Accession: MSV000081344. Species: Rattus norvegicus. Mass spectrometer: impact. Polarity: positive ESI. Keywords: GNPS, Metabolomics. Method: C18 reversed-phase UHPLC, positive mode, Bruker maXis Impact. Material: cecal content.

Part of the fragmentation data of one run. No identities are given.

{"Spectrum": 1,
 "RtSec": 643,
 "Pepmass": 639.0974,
 "mz": [117.0885,133.0864,157.1208,172.1068,175.1312,190.8974,361.2181,366.2279,371.2382,389.2485,395.2531,396.2503,409.2566,409.7643,419.2555,424.2685,433.2683,438.2895,447.2872,482.8142,505.3331,506.3361,511.3534,563.3737,593.3766,621.4097,627.4047,639.0911],
 "rel_int": [4,4,4,3,5,3,4,3,3,8,4,3,4,3,4,5,4,3,8,3,8,3,3,4,4,6,3,100]}

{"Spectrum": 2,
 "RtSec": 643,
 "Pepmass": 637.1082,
 "mz": [99.0789,115.0731,117.0904,157.1155,175.1291,233.1700,263.1835,313.1929,351.2250,361.2140,366.2284,380.2364,389.2419,395.7490,419.2574,447.2846,448.2882,477.2982,482.3141,505.3221,511.3305,535.3389,563.3655,593.3770,621.4075,634.4287,635.1618,635.4197],
 "rel_int": [34,45,98,37,100,47,32,39,37,54,37,38,40,34,70,83,33,34,51,61,32,47,50,49,63,34,53,75]}

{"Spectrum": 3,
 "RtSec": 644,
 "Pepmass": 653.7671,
 "mz": [99.0797,115.0724,117.0895,133.0828,157.1192,175.1327,191.1254,347.2003,359.2137,389.2483,405.2407,409.2625,417.2600,446.2806,447.2898,448.2891,463.2846,491.3169,504.3270,505.3235,521.3224,533.8348,563.3657,564.3715,607.3928,621.4095,637.4097,653.7663],
 "rel_int": [4,3,5,3,5,3,3,3,2,5,4,5,5,3,5,3,4,3,5,6,4,3,5,3,3,4,4,100]}

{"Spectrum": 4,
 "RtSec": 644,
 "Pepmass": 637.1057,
 "mz": [99.0796,117.0890,157.1174,175.1323,186.1244,233.1750,331.2031,342.2117,366.2279,389.2437,419.2549,424.2658,424.7690,431.2661,447.2859,453.2847,467.3063,482.3067,482.8107,491.3064,505.3320,535.3406,563.3669,564.3695,593.3854,621.4108,634.4294,635.1650],
 "rel_int": [36,79,53,48,36,58,47,53,50,37,58,66,47,36,100,44,45,40,38,37,68,52,59,37,59,66,46,81]}

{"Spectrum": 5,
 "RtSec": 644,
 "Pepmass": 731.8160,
 "mz": [81.0312,87.0424,99.0779,115.0734,133.0828,157.1194,175.1319,313.1987,349.1787,389.2350,409.2666,419.2539,421.2389,445.2673,447.2779,465.2623,489.3159,497.8123,505.3277,534.3374,554.3612,563.3659,621.4120,622.3941,639.3847,680.4532,697.4231,731.8140],
 "rel_int": [4,4,4,4,3,7,5,3,5,6,4,4,3,3,4,3,3,3,6,4,3,4,4,3,4,4,4,100]}

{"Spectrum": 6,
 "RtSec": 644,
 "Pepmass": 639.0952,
 "mz": [87.0411,99.0789,108.0842,117.0904,172.1078,175.1281,331.2045,361.2083,371.2380,380.2437,389.2501,395.2513,395.7487,419.2592,424.2720,438.2865,438.7830,447.2926,453.2873,467.3023,477.2982,496.3269,505.3311,511.8382,563.3657,593.3821,621.4098,639.0906],
 "rel_int": [2,4,2,2,3,5,2,3,2,3,5,3,3,5,4,3,2,3,5,2,2,2,7,2,3,5,4,100]}

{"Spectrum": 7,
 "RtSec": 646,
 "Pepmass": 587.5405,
 "mz": [117.0904,313.1952,389.2457,447.2915,558.0095,587.5403],
 "rel_int": [2,1,2,1,3,100]}

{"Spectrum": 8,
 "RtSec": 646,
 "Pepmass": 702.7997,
 "mz": [89.0594,117.0893,133.0839,175.1318,177.1098,186.1183,299.0593,355.0635,356.0694,359.0226,371.0965,389.2458,402.2582,403.2365,419.2560,433.2750,435.2537,439.2722,447.2854,461.2873,463.2814,475.8046,504.3217,609.3716,651.4220,679.4464,680.4550,702.7984],
 "rel_int": [4,8,6,9,5,5,8,9,7,5,5,5,5,4,5,5,5,4,6,4,4,4,5,4,5,6,4,100]}

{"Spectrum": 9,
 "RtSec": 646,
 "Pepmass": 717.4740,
 "mz": [87.0462,89.0587,99.0789,115.0725,117.0894,133.0860,157.1184,175.1301,233.1712,237.0726,244.1614,313.1925,344.2118,355.0710,375.2260,396.2321,409.2659,425.2585,433.2694,447.2861,483.2979,505.3280,555.3470,563.3661,565.3480,621.4099,711.4363,717.4750],
 "rel_int": [4,4,6,4,13,4,7,9,4,7,4,4,5,6,4,4,4,8,4,7,6,6,4,6,4,7,6,100]}

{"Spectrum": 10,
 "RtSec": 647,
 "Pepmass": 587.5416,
 "mz": [389.2458,438.2822,557.9990,587.5411],
 "rel_int": [1,1,1,100]}

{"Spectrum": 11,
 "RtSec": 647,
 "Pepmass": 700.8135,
 "mz": [99.0810,115.0729,117.0901,133.0843,157.1197,175.1316,186.1228,223.0611,233.1690,299.0567,331.2063,355.0671,371.0901,389.2458,432.2608,439.2753,447.2995,448.2881,497.3245,505.3294,549.3545,565.3506,621.4086,697.4562,697.7879,698.1343,698.4477,698.4736],
 "rel_int": [51,40,100,32,46,43,33,33,40,33,33,39,32,48,43,43,29,33,40,36,37,37,36,37,45,29,36,38]}

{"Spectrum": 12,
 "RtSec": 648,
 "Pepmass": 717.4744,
 "mz": [87.0430,99.0793,115.0743,117.0909,144.0723,157.1202,175.1310,186.1224,313.1937,363.1932,389.2440,409.2612,421.2324,425.2669,432.7667,447.2829,454.2828,461.2796,483.2970,505.3227,512.3156,541.3392,563.3656,607.3828,621.3956,679.4487,711.4384,717.4745],
 "rel_int": [5,9,4,10,4,5,5,5,4,4,4,5,4,3,4,4,6,4,7,7,6,4,5,4,3,6,4,100]}

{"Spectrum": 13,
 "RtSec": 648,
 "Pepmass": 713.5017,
 "mz": [89.0573,99.0802,115.0730,117.0887,133.0826,173.0940,175.1310,177.1119,197.1112,233.1716,234.1772,305.1464,375.2312,389.2477,438.2889,447.2815,467.3042,479.2747,491.3147,505.3311,512.3172,541.3287,563.3654,621.4065,653.3937,679.4442,711.4618,711.8002],
 "rel_int": [20,27,22,73,24,23,27,23,24,20,20,21,23,36,20,30,23,24,20,24,36,26,45,20,20,33,100,99]}

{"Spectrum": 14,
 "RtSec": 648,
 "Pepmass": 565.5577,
 "mz": [281.2912,282.2748,283.2785,299.3024,300.3029,309.3230,310.3076,311.3098,327.3336,328.3353,563.3647,565.5635],
 "rel_int": [19,100,16,35,9,16,99,24,27,5,4,11]}

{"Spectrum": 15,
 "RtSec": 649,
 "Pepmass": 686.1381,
 "mz": [87.0441,89.0581,99.0792,108.0836,117.0897,175.1306,190.8983,233.1688,330.1934,361.2144,381.2309,424.2720,433.2746,460.2958,489.3135,497.3164,505.3271,533.3511,535.3423,549.3558,593.3816,607.3968,621.4142,665.4335,682.4523,682.7766,683.1179,683.4495],
 "rel_int": [38,31,65,33,73,40,100,27,29,49,34,42,40,34,41,27,39,27,31,27,28,47,49,34,35,48,67,64]}

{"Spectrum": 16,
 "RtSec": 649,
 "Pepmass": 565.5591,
 "mz": [115.9606,190.8963,281.2910,282.2769,283.2800,284.2845,299.3006,300.3066,309.2896,309.3227,310.3056,311.3091,312.3151,327.3311,328.3333,563.3758,565.5599],
 "rel_int": [3,2,14,91,16,3,26,6,3,11,100,15,2,28,6,4,7]}

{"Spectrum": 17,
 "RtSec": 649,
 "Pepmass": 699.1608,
 "mz": [87.0418,108.0845,115.0744,117.0891,133.0836,151.0809,157.1201,175.1311,355.0660,432.2654,435.2540,438.2836,447.2860,461.2840,468.2964,497.3079,505.3271,507.3079,519.3181,551.3337,563.3672,609.3710,621.4106,635.4140,667.4113,696.7827,697.1191,697.4579],
 "rel_int": [39,31,41,96,45,45,40,78,29,36,31,37,43,30,30,39,36,30,29,28,53,29,28,32,36,78,100,94]}

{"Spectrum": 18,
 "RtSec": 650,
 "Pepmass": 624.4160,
 "mz": [475.9874,477.9838,539.9984,558.0081,622.0200,624.4169],
 "rel_int": [2,4,11,4,100,4]}

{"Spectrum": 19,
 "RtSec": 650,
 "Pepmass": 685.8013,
 "mz": [81.0322,87.0430,99.0787,115.0746,117.0894,133.0824,157.1208,175.1297,190.8992,389.2418,391.2237,410.2505,417.2603,433.2708,446.2795,447.2901,449.2655,482.3161,497.3103,505.3226,563.3663,621.4122,665.4364,679.4500,681.4308,682.4352,682.7820,683.1107],
 "rel_int": [34,40,55,46,90,37,48,98,100,52,61,42,35,42,35,53,45,34,43,50,47,49,39,58,50,35,39,45]}

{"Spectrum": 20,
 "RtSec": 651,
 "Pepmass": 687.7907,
 "mz": [81.0295,87.0446,99.0776,117.0895,133.0803,157.1199,175.1290,190.8990,233.1742,333.1841,373.2278,381.2291,388.2401,389.2440,395.2459,409.2568,439.2770,447.2884,449.2678,453.2877,468.2968,477.2968,497.3083,505.3262,526.3316,563.3703,679.4597,687.7888],
 "rel_int": [2,3,3,3,3,3,5,13,2,3,3,2,3,3,2,3,3,6,3,3,4,2,4,3,4,3,3,100]}

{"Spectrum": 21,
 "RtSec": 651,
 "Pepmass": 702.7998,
 "mz": [115.0748,117.0895,186.1234,355.0634,359.0248,374.2242,377.2104,389.2426,403.7426,409.2595,432.2627,438.2805,447.2849,461.2892,467.2996,490.3115,505.3264,519.8276,549.3538,563.3725,577.3665,577.8705,609.3716,621.4111,667.4166,668.4213,679.4476,702.7988],
 "rel_int": [3,7,3,6,3,3,4,6,4,6,4,4,10,5,4,6,5,4,5,4,4,4,4,6,6,3,4,100]}

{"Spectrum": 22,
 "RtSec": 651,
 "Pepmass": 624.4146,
 "mz": [393.9650,455.9806,475.9870,477.9802,539.9986,558.0077,622.0200,624.4158],
 "rel_int": [2,2,2,4,11,4,100,5]}

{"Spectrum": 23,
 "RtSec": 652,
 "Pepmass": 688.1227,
 "mz": [99.0784,115.0744,117.0896,133.0828,157.1190,175.1299,190.8989,331.1997,351.2216,389.2480,391.2259,438.2761,439.2677,439.7799,447.2841,449.2637,468.2927,468.7997,497.3168,505.3265,507.3063,526.3274,563.3669,621.4118,623.3877,637.4081,681.4307,688.1223],
 "rel_int": [5,6,8,4,5,4,10,3,3,4,3,4,7,3,7,3,4,4,5,7,4,4,4,4,4,4,4,100]}

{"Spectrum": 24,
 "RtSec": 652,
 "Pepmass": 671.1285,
 "mz": [99.0792,108.0845,117.0886,175.1305,233.1716,347.1955,351.2143,361.2111,371.2398,389.2464,405.2350,409.2542,417.2638,419.2571,438.2793,446.2773,447.2869,475.2958,505.3258,521.3243,535.3322,564.3688,621.4137,637.4022,668.1049,668.4383,668.7761,669.4355],
 "rel_int": [44,22,100,48,27,26,26,30,24,27,35,31,26,34,25,29,33,30,45,30,25,25,31,40,82,52,45,52]}

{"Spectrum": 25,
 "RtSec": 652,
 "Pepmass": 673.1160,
 "mz": [99.0769,117.0889,157.1192,175.1342,190.8988,359.2202,366.2271,371.2335,373.2312,389.2429,402.2509,417.2580,419.2533,431.2815,446.7869,447.2859,475.2973,477.2932,482.3059,492.3206,504.3179,505.3271,521.3228,563.3616,621.4065,637.3950,669.9271,673.1134],
 "rel_int": [3,3,3,4,4,3,2,2,3,4,2,3,3,2,3,5,2,2,2,2,3,4,2,3,5,3,3,100]}

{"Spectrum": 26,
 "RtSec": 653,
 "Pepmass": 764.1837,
 "mz": [81.0317,87.0435,99.0791,115.0736,117.0870,133.0839,175.1259,190.8977,233.1669,347.1908,381.2313,389.2363,396.2459,418.2587,421.2307,425.2566,439.2718,468.2897,475.3000,476.2883,541.8459,621.3923,711.8061,760.4810,760.8306,761.1620,761.5027,762.5045],
 "rel_int": [44,35,44,76,88,65,49,58,59,41,38,34,35,46,34,40,68,44,49,55,38,36,38,87,100,88,65,65]}

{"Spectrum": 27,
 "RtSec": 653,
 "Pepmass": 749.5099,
 "mz": [99.0790,115.0741,117.0904,151.0841,157.1213,233.1678,388.2365,403.2410,410.2480,417.2622,424.7684,446.2688,449.2689,475.2950,482.3016,493.2983,540.3453,548.3455,565.3515,623.3843,702.7955,709.4667,725.4409,739.4862,746.1476,746.4933,746.8176,747.5258],
 "rel_int": [52,20,42,32,44,25,17,17,20,18,19,17,22,23,21,16,16,23,21,27,17,17,16,18,74,100,50,17]}

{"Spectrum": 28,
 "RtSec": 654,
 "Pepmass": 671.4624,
 "mz": [87.0429,99.0781,115.0762,117.0887,157.1208,175.1300,233.1741,331.2036,347.1994,388.2369,389.2430,405.2375,431.2779,433.2722,438.2794,446.2762,447.2897,463.2838,482.3002,503.3093,504.3178,505.3273,563.3698,579.3651,651.4191,668.1015,668.4359,669.4229],
 "rel_int": [100,57,50,99,56,86,81,63,53,50,99,53,52,54,58,62,92,56,53,55,67,93,74,81,50,56,71,54]}

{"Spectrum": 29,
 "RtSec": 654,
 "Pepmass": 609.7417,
 "mz": [99.0776,115.0724,117.0888,157.1021,157.1208,175.1301,186.1225,233.1698,282.2745,299.2993,310.3039,313.1971,327.3293,331.2068,351.2110,389.2452,409.2561,409.7677,438.2829,445.2647,447.2853,448.2930,467.2984,505.3235,525.3456,563.3657,565.5553,609.7378],
 "rel_int": [3,2,5,2,3,4,3,3,5,3,6,4,4,3,3,7,2,3,5,2,10,3,4,10,2,8,3,100]}

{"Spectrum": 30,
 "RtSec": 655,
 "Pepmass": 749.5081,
 "mz": [87.0452,99.0762,115.0731,117.0897,133.0846,157.1201,158.0920,175.1259,177.1105,190.9004,233.1701,374.2180,377.2156,403.2494,403.7477,417.2565,419.2538,463.2805,505.3251,665.4350,667.4101,679.4649,710.4579,746.1529,746.4806,746.8202,747.1570,747.4789],
 "rel_int": [50,33,32,96,58,60,34,31,68,38,44,35,38,49,49,31,55,52,31,35,31,31,32,88,77,100,40,45]}

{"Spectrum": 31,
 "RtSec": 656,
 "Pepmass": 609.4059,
 "mz": [107.9649,117.0898,157.1021,175.1299,282.2799,310.3073,311.3078,313.1949,327.3354,331.2032,351.2218,371.2348,380.2421,389.2483,409.2600,409.7515,438.2757,438.7824,447.2839,448.2938,467.2957,467.8033,496.3212,505.3193,506.3277,563.3666,564.3662,609.4033],
 "rel_int": [3,7,3,6,3,4,3,4,2,4,5,3,6,6,3,2,5,4,9,3,4,3,4,3,2,4,2,100]}

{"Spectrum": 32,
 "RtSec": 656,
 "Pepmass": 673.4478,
 "mz": [99.0773,117.0891,133.0856,157.1192,175.1287,313.1938,351.2162,375.2270,388.2337,389.2424,402.2529,405.2403,409.2650,417.2606,438.2821,446.2764,447.2815,475.7966,491.3079,496.3241,504.3201,505.3295,563.3740,579.3672,621.4062,622.4164,637.4047,673.4459],
 "rel_int": [3,11,3,5,4,3,5,3,3,4,4,5,4,7,4,6,11,5,3,3,8,6,4,4,5,4,4,100]}

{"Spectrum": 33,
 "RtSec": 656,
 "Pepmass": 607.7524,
 "mz": [107.9647,117.0891,175.1310,233.1702,282.2757,310.3017,313.1937,322.2006,331.1995,351.2221,371.2339,380.2409,389.2463,390.2553,409.2595,438.2784,447.2840,448.2849,467.3018,467.8015,505.3272,525.3386,554.3643,563.3625,564.3690,565.5560,604.4003,605.3903],
 "rel_int": [32,42,32,23,26,21,44,17,18,26,28,32,47,18,32,34,100,20,31,26,47,17,16,52,27,28,17,22]}

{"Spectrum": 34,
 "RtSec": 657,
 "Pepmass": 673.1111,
 "mz": [99.0786,117.0890,133.0835,175.1292,313.1958,359.2163,380.2427,388.2357,389.2444,405.2449,409.2596,417.2552,433.2739,438.2838,446.2813,446.7786,447.2839,463.2798,475.3017,504.3211,505.3264,506.3290,521.3331,563.3659,579.3645,621.4082,637.4022,673.1118],
 "rel_int": [4,4,2,4,2,3,2,2,4,3,2,4,2,4,4,4,5,3,3,3,3,3,2,4,3,4,4,100]}

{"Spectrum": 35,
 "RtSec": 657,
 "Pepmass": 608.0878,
 "mz": [81.0306,117.0892,157.0999,157.1206,175.1300,282.2746,299.3032,310.3039,313.1929,327.3328,331.2046,342.2152,371.2326,380.2420,380.7484,389.2443,408.7516,409.2581,438.2823,447.2851,448.2909,467.2972,467.8029,496.3250,496.8285,505.3252,563.3677,605.4298],
 "rel_int": [33,60,44,27,49,47,33,57,52,31,38,27,34,43,32,59,24,61,57,100,35,24,38,45,27,57,81,29]}

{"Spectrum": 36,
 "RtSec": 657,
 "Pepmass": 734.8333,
 "mz": [87.0441,108.0836,115.0737,117.0903,133.0837,157.1188,158.0915,175.1295,233.1688,391.2284,405.2443,419.2501,435.2493,449.2585,454.2826,477.2925,504.3162,511.3139,535.3329,540.8522,549.3578,555.3455,695.4492,731.1409,731.4745,731.8134,732.1459,732.8030],
 "rel_int": [37,39,33,74,53,55,35,58,35,38,32,30,30,37,42,31,32,31,36,32,30,37,47,59,100,94,52,30]}

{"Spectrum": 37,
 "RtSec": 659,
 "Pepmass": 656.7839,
 "mz": [99.0793,117.0881,175.1294,186.1207,233.1677,351.2243,361.2118,380.2374,389.2421,395.2495,409.2617,419.2535,424.2588,438.2765,447.2863,453.2858,453.7884,467.3022,477.2915,482.8053,489.3078,496.3260,505.3272,535.3322,563.3701,593.3790,621.4104,651.4172],
 "rel_int": [41,100,34,57,34,28,32,31,74,29,46,72,44,30,65,38,32,32,66,45,33,37,63,65,48,47,78,46]}

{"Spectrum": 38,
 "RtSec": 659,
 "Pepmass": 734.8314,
 "mz": [87.0431,89.0585,99.0775,117.0883,133.0824,157.1205,175.1275,363.1967,371.2290,375.2270,403.2407,405.2365,433.2738,447.2877,483.3003,497.3213,507.3016,540.3492,563.3624,595.3551,599.3749,651.4124,681.4171,711.4383,723.4857,731.1407,731.4750,731.8187],
 "rel_int": [38,47,56,100,44,66,65,40,34,32,36,41,39,45,33,38,38,34,31,39,29,30,36,37,39,84,49,49]}

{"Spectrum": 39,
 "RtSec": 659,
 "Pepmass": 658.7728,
 "mz": [99.0792,117.0872,175.1311,233.1738,313.1953,331.2021,337.2010,361.2127,389.2425,395.2500,402.2513,409.2585,419.2496,424.2723,438.2840,438.7842,447.2867,448.2833,453.2866,477.2937,482.2963,505.3266,563.3680,593.3807,621.4079,651.4250,652.4282,658.7703],
 "rel_int": [4,8,6,4,4,4,4,4,9,3,3,5,4,4,4,3,9,3,5,6,3,5,5,3,4,6,3,100]}

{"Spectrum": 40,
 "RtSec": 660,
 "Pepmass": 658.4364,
 "mz": [99.0785,117.0891,157.1003,157.1219,175.1287,337.2103,361.2112,371.2387,389.2422,395.2435,409.2631,419.2527,424.7668,431.2677,447.2838,453.2855,453.7866,477.2941,482.3029,505.3303,511.3292,563.3673,593.3702,621.4047,622.4109,651.4125,652.4171,658.4357],
 "rel_int": [4,7,2,3,5,2,3,3,6,3,5,4,2,2,6,4,2,4,5,4,3,4,2,5,2,5,2,100]}

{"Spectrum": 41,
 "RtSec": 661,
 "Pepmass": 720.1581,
 "mz": [87.0442,99.0782,117.0879,133.0842,157.1198,175.1300,179.1126,215.1413,303.1718,389.2514,417.7646,419.2585,446.2680,447.2824,448.2917,449.2690,453.2841,507.3067,511.3247,577.3624,621.4149,623.3898,651.4167,679.4453,695.4381,716.8065,717.1375,717.4672],
 "rel_int": [52,54,65,66,46,78,37,44,41,33,34,51,33,47,37,34,42,45,42,35,42,36,60,47,44,100,85,58]}

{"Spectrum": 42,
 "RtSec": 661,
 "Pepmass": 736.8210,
 "mz": [87.0420,89.0594,99.0798,108.0825,117.0880,133.0818,157.1208,173.0943,175.1305,233.1700,331.2027,367.2091,389.2432,447.2873,468.2863,483.3061,483.7983,496.3196,505.3257,512.8215,525.3424,541.3453,549.3566,621.4050,679.4556,680.4507,723.4727,736.8210],
 "rel_int": [5,4,6,4,7,4,4,4,8,4,4,4,4,7,4,4,4,4,5,4,4,4,4,5,6,4,4,100]}

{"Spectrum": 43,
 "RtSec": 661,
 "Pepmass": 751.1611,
 "mz": [99.0787,117.0884,157.1205,175.1292,190.8988,233.1710,331.1843,349.1790,375.2278,389.2403,409.2527,433.2767,438.7845,447.2812,447.7733,460.2945,467.2975,505.3196,505.8225,534.3286,563.3669,592.8804,621.4044,679.4563,680.4479,697.4153,737.4897,751.1608],
 "rel_int": [6,10,7,3,4,5,3,3,3,6,3,3,4,4,5,3,3,5,4,3,4,3,8,4,4,3,6,100]}

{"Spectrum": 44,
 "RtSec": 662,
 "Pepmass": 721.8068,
 "mz": [99.0799,117.0900,133.0824,157.1012,157.1198,175.1294,361.2126,377.2063,380.2329,389.2415,405.2405,409.2577,419.2518,432.2586,433.2697,438.2820,447.2871,453.7845,460.2945,467.3031,490.2968,548.3488,563.3564,593.3732,609.3622,679.4544,709.4599,721.8082],
 "rel_int": [4,7,3,3,4,4,3,3,2,2,3,4,3,2,3,4,3,3,3,3,3,2,2,3,2,3,3,100]}

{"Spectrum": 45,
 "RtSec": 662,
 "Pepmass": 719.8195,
 "mz": [117.0888,133.0833,157.1200,175.1281,233.1699,366.2226,374.2198,389.2485,403.7411,417.2542,432.2603,433.2685,447.2849,453.2854,460.3006,490.3038,497.3138,505.3222,507.3119,519.3282,527.3396,577.3641,607.3877,665.4390,716.1358,716.8027,717.1352,717.4785],
 "rel_int": [100,20,48,63,28,22,22,26,24,29,27,26,22,22,20,26,20,22,31,25,20,25,22,21,28,61,51,22]}

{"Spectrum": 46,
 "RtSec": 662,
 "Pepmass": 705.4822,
 "mz": [89.0615,117.0866,133.0847,172.1095,175.1280,223.0587,299.0563,355.0587,356.0580,358.0694,359.0145,388.2383,391.2153,449.2690,468.2908,477.2995,482.3046,491.3103,497.3085,505.3256,563.3630,621.4122,651.4142,665.4371,702.1234,702.4662,702.7916,703.4627],
 "rel_int": [22,46,25,22,32,28,22,40,24,22,24,23,24,26,28,31,23,22,21,27,23,27,41,30,65,100,93,28]}

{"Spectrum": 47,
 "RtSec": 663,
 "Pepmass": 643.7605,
 "mz": [87.0436,117.0891,157.1189,175.1301,223.0611,233.1719,373.2270,375.2287,389.2430,402.2590,409.2574,431.2682,433.2723,447.2858,448.2880,489.3107,491.3068,505.3208,549.3522,563.3628,576.3831,607.3914,608.3903,621.4240,640.4102,640.8947,641.3979,643.7587],
 "rel_int": [4,4,6,4,3,3,3,7,5,3,4,5,5,6,3,4,4,4,3,3,3,5,3,3,3,3,3,100]}

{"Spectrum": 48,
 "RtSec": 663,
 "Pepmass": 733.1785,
 "mz": [87.0426,99.0767,115.0720,117.0898,133.0800,157.1184,175.1292,186.1206,305.1532,319.1635,389.2407,396.2306,403.2429,409.2610,421.2333,425.2578,432.2648,433.2693,447.2830,483.2962,541.8350,595.3621,621.4027,679.4435,707.4675,730.7997,731.1439,731.4734],
 "rel_int": [35,46,28,78,28,29,67,31,29,29,42,29,30,45,30,36,34,29,44,47,31,28,35,40,30,83,100,82]}

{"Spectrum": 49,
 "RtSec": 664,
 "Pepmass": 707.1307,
 "mz": [87.0452,99.0778,117.0872,157.1191,175.1295,322.1969,380.2362,389.2393,409.2606,419.2469,433.2685,446.2824,449.2659,468.2909,475.2975,477.2949,489.3144,497.3122,505.3293,563.3703,569.3705,607.3948,621.4100,651.4098,704.4271,704.9575,705.4636,707.1306],
 "rel_int": [3,2,5,4,3,3,3,3,2,2,3,3,3,4,4,3,3,4,2,5,3,3,3,5,3,2,3,100]}

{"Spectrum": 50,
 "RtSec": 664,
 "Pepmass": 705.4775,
 "mz": [87.0421,89.0589,99.0766,117.0878,133.0845,157.1192,175.1290,205.1386,223.0517,233.1707,352.2125,355.0651,356.0639,381.2235,389.2358,417.2587,447.2844,453.2860,467.3004,505.3235,563.3659,579.3588,665.4287,679.4450,681.4163,702.1238,702.4556,702.7935],
 "rel_int": [33,34,42,100,36,49,71,32,32,35,32,40,35,48,32,36,78,32,41,41,45,37,49,45,39,41,66,47]}

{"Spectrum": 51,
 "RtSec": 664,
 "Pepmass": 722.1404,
 "mz": [99.0778,115.0728,117.0883,151.0828,157.1183,175.1270,186.1187,255.1509,313.1933,319.1644,351.2184,374.2172,377.2076,389.2424,402.2500,409.2625,432.2683,433.2597,435.2530,447.2843,461.2866,467.2972,490.3014,505.3243,563.3726,621.4061,679.4492,722.1399],
 "rel_int": [4,6,8,4,4,5,5,4,4,4,4,5,4,4,4,7,5,4,6,7,6,4,4,5,6,5,6,100]}
